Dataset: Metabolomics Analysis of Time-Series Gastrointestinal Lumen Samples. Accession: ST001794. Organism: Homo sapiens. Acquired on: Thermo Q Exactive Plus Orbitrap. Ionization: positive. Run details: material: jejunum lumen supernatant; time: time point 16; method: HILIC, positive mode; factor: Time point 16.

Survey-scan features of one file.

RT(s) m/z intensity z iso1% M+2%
134 102.1280 1.2e6 - - -
134 335.1244 3.0e5 - - -
134 214.1497 4.3e5 - - -
135 214.1472 5.7e5 - - -
135 522.0747 8.1e5 - - -
135 305.1504 3.7e5 1 21 -
136 77.0387 1.6e6 1 7 -
136 74.0966 2.0e6 - - -
136 154.0696 3.0e5 - - -
137 214.1441 3.6e5 - - -
137 88.1123 8.2e5 - - -
137 214.1022 8.4e5 - - -
138 426.3222 7.1e5 1 30 -
138 153.0662 2.6e6 - - -
139 60.0447 8.1e5 - - -
139 88.1122 8.0e5 - - -
139 86.0602 5.6e5 - - -
139 328.3217 7.7e5 1 22 -
140 86.0602 9.0e5 - - -
140 146.0815 5.2e5 - - -
140 214.0343 5.1e5 - - -
141 114.0916 4.1e5 - - -
142 362.3061 9.9e5 1 24 -
142 214.0299 4.3e5 - - -
142 158.1907 3.8e5 - - -
143 164.1438 3.4e5 1 17 -
143 583.2563 2.3e6 1 36 8
143 135.1019 7.8e5 - - -
143 141.0007 2.3e6 1 7 -
143 88.1122 7.7e5 - - -
143 396.1121 7.4e5 1 22 -
144 74.0966 1.9e6 - - -
144 181.0725 2.8e5 - - -
145 180.1023 6.7e5 1 11 -
145 160.0972 4.4e5 - - -
146 534.3654 3.3e5 1 37 -
147 74.0966 1.9e6 - - -
147 226.1080 4.1e5 - - -
147 101.0793 6.4e5 - - -
148 319.1659 2.7e5 1 21 -
